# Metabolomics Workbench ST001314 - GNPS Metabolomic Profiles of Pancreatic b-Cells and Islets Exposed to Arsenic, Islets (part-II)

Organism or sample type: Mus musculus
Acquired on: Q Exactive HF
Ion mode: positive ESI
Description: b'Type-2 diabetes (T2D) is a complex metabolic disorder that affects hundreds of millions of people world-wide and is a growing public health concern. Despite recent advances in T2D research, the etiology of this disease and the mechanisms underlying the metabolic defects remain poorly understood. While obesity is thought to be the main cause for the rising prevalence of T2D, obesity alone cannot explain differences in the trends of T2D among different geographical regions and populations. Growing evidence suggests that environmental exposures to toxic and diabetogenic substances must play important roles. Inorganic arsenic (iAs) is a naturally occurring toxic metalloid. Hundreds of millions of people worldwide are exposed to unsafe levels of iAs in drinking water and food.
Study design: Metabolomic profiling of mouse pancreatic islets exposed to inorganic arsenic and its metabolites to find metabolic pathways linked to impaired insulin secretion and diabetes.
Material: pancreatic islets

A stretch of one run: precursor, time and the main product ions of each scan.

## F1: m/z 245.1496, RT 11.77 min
Ion m/z|relative abundance
245.1503|100
183.9118|30
217.9541|20
201.9222|15
231.9691|11
213.9595|10
157.0970|9
199.9433|9
203.9385|7
198.9842|5
231.0504|5
219.9322|4
185.9288|4
84.9595|3
227.1836|3
217.0324|3
168.9247|2
213.0015|2
186.9355|2
213.0426|2
230.9572|2
168.9751|2
218.8667|1
212.9474|1
218.8188|1
55.9347|1
183.9492|1
167.9163|1

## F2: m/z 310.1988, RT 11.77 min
Ion m/z|relative abundance
310.2020|100
278.1751|33
264.8748|11
232.9297|8
208.8840|6
277.9231|6
225.8916|6
263.8801|6
84.9596|5
207.8879|5
250.9355|5
219.8724|4
55.0616|3
204.9332|3
279.1807|3

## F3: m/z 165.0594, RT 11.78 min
Ion m/z|relative abundance
84.9597|100
120.0201|15
102.9703|14
106.9638|14
104.9484|13
134.9965|7
121.0167|7
116.9859|7
120.9809|4
91.9395|3
105.9652|3
138.0306|3
152.9692|3
104.9637|3
119.0189|3
70.9803|2
102.0095|2
125.0391|2
122.9590|2
134.0358|2
139.0267|2
138.9539|2
106.0041|2
87.9937|2
92.9480|2
88.9905|2
90.9482|1
120.9434|1

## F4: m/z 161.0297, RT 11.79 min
Ion m/z|relative abundance
115.0147|100
129.0304|98
127.0347|47
133.0249|21
132.9587|17
96.9376|16
113.0189|16
146.9726|16
147.0408|13
114.9485|10
147.0162|10
159.0130|7
119.0161|7
97.0043|4
119.9508|3
102.9484|3
116.9652|3
128.9639|3
88.0217|2
105.0035|2
137.0288|2
130.9429|2
86.9928|2
133.0645|2
86.0602|2
119.0853|2
116.0522|2
103.9394|2

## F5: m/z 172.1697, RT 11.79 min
Ion m/z|relative abundance
159.0131|100
158.0172|14
130.9819|13
96.9627|11
116.9662|10
172.1700|9
144.9976|8
156.9975|7
80.9452|5
158.9641|4
112.9672|3
141.0024|3
98.9555|2
131.9534|2
159.9845|2
129.9859|2
140.9521|2
154.9820|2
115.9700|2
158.9901|1
126.9861|1
144.9623|1
82.9471|1
144.0014|1

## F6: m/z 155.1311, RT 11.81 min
Ion m/z|relative abundance
113.0189|100
141.0135|56
106.9435|14
108.9590|14
60.0809|13
127.0345|10
99.0033|10
123.0032|9
95.0083|7
90.9031|4
80.9927|4
122.9748|3
140.9416|3
111.0234|2
124.9551|2
108.9898|2
122.9292|2
120.9591|2
95.0857|2
90.9489|1
127.0001|1
136.9540|1
97.0074|1
109.1009|1

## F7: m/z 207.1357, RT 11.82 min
Ion m/z|relative abundance
98.9595|100
160.9605|98
84.9597|67
207.1366|65
178.9579|63
142.9495|53
192.9682|51
146.9674|32
164.9776|28
165.0074|21
146.9963|19
102.9705|16
193.0067|14
100.9911|14
161.0109|14
177.9552|14
128.9574|13
178.9956|12
99.9613|12
193.9712|10
175.0259|10
145.9628|10
161.9604|9
179.9553|9
147.0818|8
160.9309|8
98.9835|8
183.0178|8

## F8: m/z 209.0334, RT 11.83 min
Ion m/z|relative abundance
84.9597|100
162.9978|26
102.9702|15
144.9902|9
177.0088|6
98.9867|5
181.0050|4
120.9813|4
100.9584|3
116.9977|3
149.0114|3
162.9594|2
134.9971|2
101.9866|1
131.0021|1
116.9843|1
186.1156|1
144.9474|1
163.9784|1
145.9675|1
195.0206|1

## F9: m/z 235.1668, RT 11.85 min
Ion m/z|relative abundance
235.1694|100
207.0538|58
163.0274|26
189.0435|23
119.0014|8
100.9905|7
145.0170|6
84.9604|5
181.0389|4
179.1080|4
90.9773|3
56.9652|3
207.0101|3
203.0642|3
225.0675|3
208.0564|3
203.0236|2
206.9277|2
172.1164|2
221.0292|2
57.0701|2
217.1205|2
137.0110|1
124.9920|1
80.9482|1
161.0149|1
107.0848|1
192.9137|1

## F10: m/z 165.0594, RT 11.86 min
Ion m/z|relative abundance
84.9597|100
120.0201|14
102.9702|14
104.9482|13
106.9638|13
134.9965|7
116.9858|7
121.0165|7
120.9807|5
138.0305|3
104.9636|3
105.9648|3
152.9699|3
91.9391|3
119.0189|2
70.9802|2
102.0093|2
122.9587|2
125.0388|2
106.0041|2
138.9536|2
92.9480|2
134.0357|2
87.9935|2
88.9906|2
139.0264|2
56.9649|2
151.9707|1

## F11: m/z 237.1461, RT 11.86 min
Ion m/z|relative abundance
237.1491|100
222.9749|31
190.9982|19
208.9607|18
192.9654|16
90.9767|13
84.9595|11
205.0130|10
204.9663|10
190.9531|8
163.0033|6
174.9546|5
206.9823|5
144.9935|4
179.1076|4
223.9757|4
177.1271|3
137.0975|3
223.0198|3
219.1381|2
102.9711|2

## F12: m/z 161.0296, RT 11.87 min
Ion m/z|relative abundance
115.0145|100
129.0302|97
127.0345|42
133.0248|20
132.9586|16
96.9376|15
113.0190|15
146.9723|15
147.0408|12
114.9483|11
147.0162|9
159.0137|6
119.0155|6
97.0039|4
119.9507|3
133.0646|3
102.9480|3
137.0305|2
128.9642|2
105.0033|2
116.9657|2
88.0214|2
130.9432|2
119.0854|2
83.9297|2
86.9931|2
86.0600|2
131.9516|2

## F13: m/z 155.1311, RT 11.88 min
Ion m/z|relative abundance
113.0189|100
141.0136|52
60.0810|14
106.9435|13
108.9591|13
127.0347|10
99.0033|10
123.0031|9
95.0084|6
80.9928|3
90.9032|3
122.9745|3
140.9416|2
124.9544|2
111.0232|2
122.9296|2
108.9904|2
120.9594|2
118.9437|1
136.9544|1
97.0076|1
113.0476|1
75.9356|1
114.0227|1

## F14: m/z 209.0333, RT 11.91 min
Ion m/z|relative abundance
84.9596|100
162.9972|25
102.9702|14
144.9898|8
177.0086|5
98.9864|5
120.9811|4
181.0053|3
100.9583|3
149.0118|2
162.9593|2
116.9980|2
134.9969|2
116.9850|2
101.9861|1
144.9483|1
145.9666|1

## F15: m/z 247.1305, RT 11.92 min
Ion m/z|relative abundance
247.1291|100
232.9273|47
158.9279|23
84.9599|22
233.0435|18
219.0272|17
204.9335|17
219.0892|16
182.9039|12
176.9391|12
189.0163|12
186.9237|10
184.9116|8
237.1009|8
203.0309|8
200.9496|6
214.9171|6
222.9428|6
171.0062|5
218.9865|5
214.9594|5
183.9123|5
202.9234|5
113.0702|4
218.9486|4
201.0135|4
155.0160|4
232.9751|3

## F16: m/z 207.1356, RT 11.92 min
Ion m/z|relative abundance
98.9595|100
160.9604|100
207.1370|72
178.9565|67
84.9597|63
192.9692|55
142.9496|52
146.9675|35
164.9779|21
165.0079|19
99.9606|17
177.9574|14
179.9560|14
146.9953|13
161.0112|13
161.9614|12
128.9566|10
102.9710|10
193.9733|10
174.9736|10
178.9900|9
162.0076|9
175.0267|9
100.9915|9
143.9499|8
145.9635|8
190.0309|8
163.9766|8

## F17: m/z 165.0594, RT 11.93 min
Ion m/z|relative abundance
84.9597|100
120.0201|16
102.9702|15
104.9483|14
106.9638|14
121.0165|8
134.9964|7
116.9858|7
120.9808|5
152.9701|3
105.9648|3
104.9636|3
138.0305|3
91.9392|3
102.0092|3
70.9802|3
119.0189|2
125.0391|2
122.9588|2
106.0041|2
92.9480|2
87.9937|2
138.9538|2
134.0358|2
151.9711|2
139.0270|2
88.9904|2
69.9830|2

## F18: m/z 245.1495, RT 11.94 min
Ion m/z|relative abundance
245.1497|100
183.9120|29
217.9541|18
201.9220|13
213.9586|9
199.9435|9
157.0971|9
231.9689|8
231.0505|5
203.9381|5
198.9845|4
219.9323|4
185.9272|3
217.0325|3
84.9596|2
213.0413|2
230.9565|2
186.9357|2
168.9254|2
55.9347|2
213.0018|2
189.1125|2
216.8303|2
187.0210|2
125.0969|1
201.0342|1
168.9757|1
69.0448|1

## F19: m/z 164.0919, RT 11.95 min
Ion m/z|relative abundance
104.9633|100
119.0188|77
99.9350|54
117.9458|49
88.9683|39
132.9581|29
101.0083|27
150.9687|24
72.9370|22
90.9476|22
74.9527|19
131.9614|18
122.9738|15
118.9426|15
105.9347|14
68.9821|12
149.9727|12
56.9424|12
87.9715|11
135.9564|11
86.9528|10
86.9926|10
137.0293|9
102.9474|8
118.9792|6
133.0346|6
103.9665|5
105.0031|5

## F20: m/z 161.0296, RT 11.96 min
Ion m/z|relative abundance
115.0145|100
129.0302|98
127.0345|45
133.0251|18
132.9584|16
113.0189|16
96.9376|15
147.0409|13
146.9720|13
114.9485|11
147.0159|8
119.0166|7
159.0135|6
97.0042|4
133.0648|3
119.9514|3
130.9434|2
137.0303|2
86.9928|2
88.0216|2
116.9654|2
102.9483|2
105.0033|2
128.9638|2
121.9497|2
130.9809|2
83.9300|2
103.9397|2

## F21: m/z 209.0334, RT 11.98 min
Ion m/z|relative abundance
84.9597|100
162.9976|27
102.9702|15
144.9903|9
177.0085|6
98.9866|6
120.9808|4
181.0053|3
100.9583|3
162.9597|2
149.0116|2
116.9980|2
101.9857|2
116.9847|2
134.9971|2
144.9480|1
135.0085|1
195.0224|1
131.0023|1

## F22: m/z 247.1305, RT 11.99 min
Ion m/z|relative abundance
247.1285|100
232.9276|48
158.9282|25
219.0254|23
84.9598|22
204.9333|19
233.0444|19
182.9016|15
189.0177|14
219.0890|14
176.9368|12
184.9116|11
200.9467|11
186.9261|8
203.0317|7
202.9227|7
183.9118|7
218.9531|7
232.9745|6
201.0155|5
113.0704|5
218.9866|5
182.9380|5
171.0056|4
214.9604|4
204.9711|4
215.0319|4
214.9180|4

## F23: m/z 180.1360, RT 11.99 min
Ion m/z|relative abundance
84.9597|100
102.9702|15
134.9964|10
116.9858|9
120.9808|4
149.0105|1
153.0075|1

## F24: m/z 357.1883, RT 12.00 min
Ion m/z|relative abundance
357.1936|100
329.9004|17
90.9766|15
220.9352|14
311.8918|9
288.9186|8
285.8774|5
287.8882|5
343.9176|5
241.8828|3

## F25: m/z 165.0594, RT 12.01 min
Ion m/z|relative abundance
84.9597|100
120.0200|15
102.9702|14
106.9638|14
104.9482|14
121.0164|7
134.9964|7
116.9858|7
120.9806|6
138.0304|3
91.9392|3
105.9651|3
104.9636|3
152.9701|3
119.0190|3
102.0093|3
70.9802|3
125.0388|3
122.9587|2
138.9538|2
106.0040|2
92.9480|2
134.0356|2
88.9906|2
87.9937|2
56.9650|2
90.9478|2
139.0276|2

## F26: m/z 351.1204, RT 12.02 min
Ion m/z|relative abundance
351.1195|100
322.9088|14
218.8694|13
90.9761|11
279.0647|9
258.8603|6
220.8830|6
274.9792|5
276.8720|4
203.8754|4
294.8715|3
336.8895|3
206.9305|3
57.9448|3

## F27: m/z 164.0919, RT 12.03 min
Ion m/z|relative abundance
104.9634|100
119.0189|76
99.9351|53
117.9459|51
88.9684|40
132.9582|32
101.0083|28
150.9687|24
90.9477|23
72.9371|21
74.9527|19
131.9614|19
105.9348|16
122.9739|16
118.9428|15
68.9822|13
149.9728|12
135.9566|12
56.9424|12
87.9715|12
86.9527|11
137.0294|10
86.9927|9
102.9476|8
103.9665|5
136.9531|5
118.9795|5
105.0029|5

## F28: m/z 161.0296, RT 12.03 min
Ion m/z|relative abundance
115.0144|100
129.0301|95
127.0345|46
133.0248|18
96.9376|18
132.9583|15
113.0186|15
146.9723|14
147.0409|12
114.9485|11
147.0156|10
119.0155|6
159.0125|6
97.0035|3
102.9479|3
88.0216|3
119.9507|3
128.9633|3
137.0305|2
130.9429|2
95.0090|2
103.9394|2
116.9651|2
105.0033|2
133.0647|2
86.9928|2
118.9430|2
101.0201|2

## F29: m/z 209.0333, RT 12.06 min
Ion m/z|relative abundance
84.9596|100
162.9974|26
102.9702|14
144.9898|8
177.0087|6
98.9865|5
120.9807|3
181.0056|3
100.9583|3
149.0112|2
134.9972|2
116.9982|2
116.9848|2
162.9592|2
101.9864|2
144.9481|1

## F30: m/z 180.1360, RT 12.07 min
Ion m/z|relative abundance
84.9596|100
102.9701|16
134.9963|11
116.9858|9
120.9807|4
149.0107|1
153.0073|1
139.0182|1

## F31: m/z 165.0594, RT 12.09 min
Ion m/z|relative abundance
84.9597|100
120.0201|16
104.9485|14
102.9703|14
106.9638|13
121.0165|8
134.9964|7
116.9859|7
120.9808|5
138.0307|3
152.9700|3
105.9652|3
91.9392|3
104.9637|3
70.9802|3
119.0189|3
102.0094|3
122.9587|2
106.0041|2
125.0391|2
138.9538|2
88.9904|2
134.0356|2
139.0275|2
56.9650|2
92.9479|2
87.9936|2
151.9710|2

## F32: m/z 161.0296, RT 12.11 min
Ion m/z|relative abundance
115.0146|100
129.0302|96
127.0345|44
133.0247|18
132.9585|16
113.0190|16
96.9377|15
146.9719|13
147.0411|12
114.9484|10
147.0164|9
119.0160|6
159.0129|5
97.0037|4
103.9394|3
128.9636|3
137.0307|3
119.9510|2
133.0645|2
88.0213|2
130.9434|2
86.9931|2
116.9650|2
102.9481|2
83.9297|2
95.0083|2
121.9497|2
161.0320|2

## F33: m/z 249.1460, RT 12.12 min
Ion m/z|relative abundance
249.1476|100
220.9057|48
203.0227|13
202.8952|13
192.9115|11
174.9001|10
217.1202|8
84.9598|8
238.9167|7
234.9226|7
217.0394|6
221.0326|6
210.9191|5
220.9852|5
204.9853|5
184.8854|5
190.1255|4
221.9031|4
185.0133|3
217.9845|3
156.8913|3
133.0171|3

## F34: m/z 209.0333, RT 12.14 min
Ion m/z|relative abundance
84.9597|100
162.9964|23
102.9703|13
144.9895|9
98.9866|5
177.0106|5
100.9581|3
181.0064|3
120.9811|3
162.9591|2
149.0117|2
153.0912|2
116.9984|2
116.9850|2
101.9865|2
134.9967|2
193.1225|2
144.9483|1
131.0018|1
135.0800|1

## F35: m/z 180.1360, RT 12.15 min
Ion m/z|relative abundance
84.9597|100
102.9702|16
134.9965|11
116.9858|10
120.9808|5
149.0104|1
153.0076|1

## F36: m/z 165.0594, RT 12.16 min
Ion m/z|relative abundance
84.9597|100
120.0201|17
104.9485|15
106.9638|15
102.9703|14
121.0166|8
116.9859|7
134.9965|7
120.9809|5
91.9394|4
105.9652|4
138.0305|4
152.9702|3
104.9636|3
70.9803|3
102.0093|3
119.0188|3
125.0388|2
134.0354|2
106.0041|2
87.9938|2
122.9573|2
88.9907|2
138.9542|2
120.9435|2
139.0279|2
92.9482|2
151.9717|2

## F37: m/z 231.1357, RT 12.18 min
Ion m/z|relative abundance
231.1320|100
217.0328|42
199.0225|20
203.0166|20
198.9844|15
84.9597|14
199.1069|11
187.0204|10
185.0071|10
184.9706|6
174.1285|6
202.9640|5
168.9766|5
216.9505|4
169.0094|4
125.0715|4
173.0031|4
141.0168|3
60.0809|3
163.0378|3

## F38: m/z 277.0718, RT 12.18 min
Ion m/z|relative abundance
277.0721|100
262.9286|10
165.0500|9
84.9600|9
248.9380|9
231.0544|9
262.9856|6
233.1509|6
165.1288|5
90.9772|5
173.0799|4
220.9057|4
95.0494|4
263.9438|4
213.0459|3
249.9342|3
234.9373|3
221.0801|3
131.0856|3

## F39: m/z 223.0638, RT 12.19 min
Ion m/z|relative abundance
223.0632|100
207.0321|18
163.9770|11
209.0126|11
177.9635|10
145.9668|10
163.0278|7
84.9594|7
149.0237|6
191.0218|6
159.9821|5
177.9943|4
191.1040|4
127.9555|3
191.9819|3
159.9546|2
105.9347|2
181.9881|2
90.9476|2
91.0569|2
149.9600|2
181.0404|2
145.0183|2

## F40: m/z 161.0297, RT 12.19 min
Ion m/z|relative abundance
115.0145|100
129.0302|99
127.0346|42
133.0249|19
132.9583|16
96.9376|15
113.0188|15
146.9724|15
147.0407|14
114.9485|10
147.0156|9
119.0160|7
159.0131|5
97.0037|4
137.0276|3
119.9503|3
128.9637|3
102.9478|2
105.0031|2
103.9392|2
88.0213|2
133.0647|2
116.9653|2
86.9931|2
95.0086|2
130.9429|2
101.0080|2
83.9298|2

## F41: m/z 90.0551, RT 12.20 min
Ion m/z|relative abundance
72.0807|100
90.0550|26

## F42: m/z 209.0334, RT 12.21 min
Ion m/z|relative abundance
84.9596|100
162.9964|21
102.9702|11
144.9898|10
98.9865|4
177.0071|4
100.9583|3
193.1228|3
162.9590|3
181.0044|2
116.9977|2
149.0131|2
134.9976|2
120.9809|2
101.9861|1
131.0017|1
144.9475|1
116.9836|1
153.0902|1
194.1299|1

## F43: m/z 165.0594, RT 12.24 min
Ion m/z|relative abundance
84.9597|100
120.0201|18
106.9638|16
104.9485|15
102.9703|14
121.0166|9
134.9965|7
116.9858|7
120.9807|5
91.9394|4
138.0306|4
105.9652|4
152.9700|3
104.9636|3
102.0094|3
119.0190|3
70.9802|3
125.0391|3
122.9576|2
138.9534|2
88.9904|2
134.0357|2
106.0043|2
87.9937|2
139.0262|2
120.9431|2
56.9650|2
92.9481|2

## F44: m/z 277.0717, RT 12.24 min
Ion m/z|relative abundance
277.0730|100
262.9325|6
84.9605|6
231.0530|4
259.1714|4
249.9364|4
88.0755|4
259.2729|4
108.0903|4
248.9356|4
213.0440|3
221.0546|3
231.9285|2
230.9146|2
89.0801|2
170.9317|2
57.0703|2

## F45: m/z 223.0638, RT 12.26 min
Ion m/z|relative abundance
223.0627|100
207.0317|27
209.0112|18
145.9661|9
177.9670|6
163.9771|6
84.9595|5
163.0284|5
149.0227|4
191.0239|4
159.9824|3
127.9555|3
149.9601|3
191.1032|2
208.0350|2
210.0173|2
91.0571|2
194.9803|2
73.0469|2
105.9357|2
181.9910|2
145.0168|2
196.0096|2
162.9972|2
165.9602|1

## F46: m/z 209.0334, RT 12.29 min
Ion m/z|relative abundance
84.9597|100
162.9964|26
102.9702|15
144.9900|9
177.0083|5
98.9864|5
100.9585|4
181.0036|4
120.9805|3
149.0119|2
162.9590|2
116.9983|2
116.9852|2
134.9971|2
101.9859|2
144.9478|1

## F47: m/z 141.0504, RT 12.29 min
Ion m/z|relative abundance
127.0346|100
113.0188|88
96.9621|11
95.0083|8
75.0999|7
99.0025|5
95.0858|5
82.9467|4
111.0234|3

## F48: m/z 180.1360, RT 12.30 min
Ion m/z|relative abundance
84.9596|100
102.9701|16
134.9963|11
116.9858|10
120.9807|5
149.0127|1
153.0073|1

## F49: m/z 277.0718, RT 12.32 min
Ion m/z|relative abundance
277.0718|100
149.0231|12
262.9295|5
84.9596|4
231.0543|4
248.9360|4
231.1055|4
165.0480|3
262.9861|3
263.9444|3
249.1188|2
232.9238|2
230.9176|2
213.0480|2
57.0698|2

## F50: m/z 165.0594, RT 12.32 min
Ion m/z|relative abundance
84.9596|100
120.0200|17
106.9637|16
104.9484|15
102.9702|13
121.0164|9
134.9963|7
116.9857|7
120.9809|5
91.9394|4
138.0303|4
152.9700|4
105.9651|3
104.9636|3
70.9802|3
102.0091|3
119.0189|3
125.0388|3
106.0040|2
122.9587|2
134.0356|2
87.9936|2
138.9533|2
92.9481|2
56.9650|2
88.9904|2
139.0271|2
120.9430|2

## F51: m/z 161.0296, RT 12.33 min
Ion m/z|relative abundance
115.0145|100
129.0302|99
127.0346|44
133.0249|18
96.9376|16
113.0189|15
132.9582|13
146.9724|13
147.0410|11
114.9483|10
147.0159|8
119.0165|6
159.0126|5
97.0038|4
128.9637|3
119.9512|3
95.0088|2
88.0219|2
137.0291|2
68.9827|2
102.9481|2
86.9930|2
105.0033|2
101.0082|2
103.9394|2
133.0646|2
83.9294|2
119.0856|2
